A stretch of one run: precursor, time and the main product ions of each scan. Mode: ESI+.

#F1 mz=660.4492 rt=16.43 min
m/z|Relative intensity
258.251|104
259.125|104
270.030|146
291.244|191
331.151|100
350.711|98
371.150|100
422.124|106
429.268|122
436.923|106
469.289|163
643.343|134
658.177|169
660.453|1000

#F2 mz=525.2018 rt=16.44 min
m/z|Relative intensity
138.095|92
296.106|136
352.113|102
379.196|120
411.226|104
462.210|101
493.166|1000
494.173|366
495.172|198
508.208|87
510.150|96
523.221|178
523.317|172
525.203|596

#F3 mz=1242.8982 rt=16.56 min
m/z|Relative intensity
355.263|388
356.266|114
373.275|759
374.277|220
391.283|107
426.322|531
427.323|154
431.275|54
817.581|342
818.584|174
819.587|49
834.609|1000
835.613|583
836.616|171

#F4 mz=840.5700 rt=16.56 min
m/z|Relative intensity
431.272|727
432.278|1000
433.279|363
434.276|43
435.185|29
435.267|30
472.294|23

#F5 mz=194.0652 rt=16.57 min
m/z|Relative intensity
91.050|304
96.045|211
105.065|141
106.064|144
109.015|1000
116.050|171
118.064|141
119.049|211
123.030|348
132.091|147
136.017|157
164.013|391
178.027|161
179.050|221

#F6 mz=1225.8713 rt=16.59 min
m/z|Relative intensity
355.260|609
356.266|221
357.271|25
373.273|932
374.276|234
391.283|63
426.319|29
431.281|23
817.244|24
817.583|1000
818.298|28
818.577|522
819.585|153
820.580|32

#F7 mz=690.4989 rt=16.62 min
m/z|Relative intensity
283.176|163
307.215|139
308.216|167
355.267|172
365.242|167
373.269|290
424.294|148
426.315|151
481.333|201
655.450|275
673.465|1000
674.471|538
688.410|146
690.495|694

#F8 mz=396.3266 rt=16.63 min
m/z|Relative intensity
95.085|21
98.093|138
109.110|18
110.055|26
126.121|18
135.073|19
268.097|27
281.137|19
319.184|23
325.262|21
352.298|55
380.178|18
394.307|126
396.325|1000

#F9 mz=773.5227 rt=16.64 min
m/z|Relative intensity
340.176|333
347.210|387
349.181|505
355.261|527
365.114|333
365.223|1000
366.218|650
367.200|462
368.089|323
374.273|355
431.269|452
486.188|317
527.212|446
529.219|511

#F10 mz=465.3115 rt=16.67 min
m/z|Relative intensity
105.064|32
106.065|25
143.080|33
169.078|38
333.192|24
353.096|28
353.241|117
354.281|34
355.253|67
450.337|48
462.383|27
463.233|79
463.303|68
465.311|1000

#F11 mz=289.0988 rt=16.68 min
m/z|Relative intensity
100.040|143
105.075|120
120.075|120
130.058|158
135.076|138
140.047|424
141.051|235
152.001|146
153.127|163
263.132|140
270.146|235
273.201|135
274.007|143
289.103|1000

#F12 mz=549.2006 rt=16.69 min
m/z|Relative intensity
317.100|27
330.101|18
333.166|31
355.256|35
397.292|18
466.163|17
467.172|21
502.132|18
532.254|15
534.163|23
535.181|30
546.221|25
547.277|54
549.198|1000

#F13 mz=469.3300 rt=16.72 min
m/z|Relative intensity
105.066|31
337.250|28
355.262|1000
356.266|195
357.267|28
373.272|225
374.278|47
469.329|39

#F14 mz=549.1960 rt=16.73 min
m/z|Relative intensity
337.069|7
355.251|18
356.250|7
433.328|8
453.205|8
501.125|19
502.132|11
517.164|9
534.177|21
546.382|8
546.567|8
547.200|12
547.365|13
549.195|1000

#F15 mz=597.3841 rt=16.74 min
m/z|Relative intensity
337.199|667
353.223|636
367.238|717
384.252|697
385.251|687
398.258|667
484.306|627
485.313|627
487.314|687
494.273|717
499.328|1000
527.211|677
580.375|657
583.405|616

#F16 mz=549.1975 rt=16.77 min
m/z|Relative intensity
355.262|19
356.269|6
422.267|10
489.192|9
502.137|12
513.295|7
517.144|8
528.327|7
534.158|12
535.189|7
546.355|8
547.193|12
547.346|11
549.195|1000

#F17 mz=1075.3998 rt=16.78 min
m/z|Relative intensity
547.178|21
549.196|1000
550.198|283
551.197|135
552.193|30

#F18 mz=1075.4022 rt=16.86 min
m/z|Relative intensity
549.196|1000
550.198|343
551.195|152
552.195|27

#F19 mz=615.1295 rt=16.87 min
m/z|Relative intensity
319.058|1000
320.059|216
325.210|74
353.204|109
358.271|45
360.085|64
466.287|53
484.296|221
494.284|52
569.397|71
579.373|188
597.383|266
598.401|75
599.379|49

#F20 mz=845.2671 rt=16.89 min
m/z|Relative intensity
501.124|39
502.140|26
503.141|21
516.167|30
518.153|31
534.170|105
535.165|78
536.166|34
549.194|1000
550.198|863
550.370|52
551.196|503
552.197|102
558.049|27

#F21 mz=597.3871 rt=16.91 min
m/z|Relative intensity
121.063|365
325.219|197
333.217|232
353.202|778
354.201|207
369.235|516
371.208|250
387.248|186
466.292|195
484.303|1000
485.296|190
494.287|422
569.406|350
570.409|300

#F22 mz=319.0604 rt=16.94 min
m/z|Relative intensity
95.084|405
104.047|380
105.028|339
117.058|570
117.996|339
257.102|479
265.208|521
283.209|454
285.168|388
299.159|405
301.176|347
301.271|488
305.037|405
319.065|1000

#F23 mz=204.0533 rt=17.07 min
m/z|Relative intensity
92.046|213
110.993|66
120.044|1000
121.049|102

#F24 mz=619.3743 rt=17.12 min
m/z|Relative intensity
263.042|33
280.165|35
291.135|41
365.202|42
393.194|60
409.228|89
449.178|39
458.210|34
506.387|65
507.303|40
600.356|51
616.377|37
617.406|81
619.365|1000

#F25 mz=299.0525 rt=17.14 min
m/z|Relative intensity
95.012|506
96.065|542
98.090|530
105.071|578
120.076|747
128.054|494
130.061|578
134.062|518
145.062|506
280.077|482
280.296|867
283.234|1000
297.104|855
297.318|783

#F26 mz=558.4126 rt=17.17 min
m/z|Relative intensity
130.046|604
279.143|778
291.215|868
309.220|722
322.110|500
371.233|570
425.327|465
539.202|577
539.364|924
540.365|611
541.385|1000
542.300|452
543.230|452
556.245|959

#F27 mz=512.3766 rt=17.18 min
m/z|Relative intensity
96.039|385
107.093|352
284.125|324
292.126|302
298.129|341
314.132|319
327.205|901
369.178|302
478.150|313
482.125|335
495.353|1000
496.373|649
510.204|352
510.387|539

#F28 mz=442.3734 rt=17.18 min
m/z|Relative intensity
94.912|135
98.090|338
129.068|105
131.052|109
380.173|245
382.343|1000
383.345|199
391.909|113
407.332|141
409.120|117
416.198|101
423.278|111
424.254|113
440.321|284

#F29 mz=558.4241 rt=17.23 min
m/z|Relative intensity
91.045|252
95.081|310
117.089|1000
126.057|274
175.134|403
291.213|296
294.284|283
371.221|606
408.301|296
523.159|248
539.382|637
540.365|845
541.396|553
556.388|774

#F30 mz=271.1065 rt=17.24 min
m/z|Relative intensity
95.062|40
106.032|49
107.063|46
109.039|40
115.049|42
143.070|48
159.083|36
207.014|37
245.090|48
253.098|48
255.076|191
256.071|199
257.048|100
271.107|1000

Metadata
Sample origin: Bacteria (unidentified marine isolate)
Acquired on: micrOTOF-Q II
This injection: medium: A1 liquid medium; extract: ethyl acetate; material: bacterial culture extract; method: C18 reverse phase, ESI positive, micrOTOF-Q II; insecticidal activity class: C
Dataset: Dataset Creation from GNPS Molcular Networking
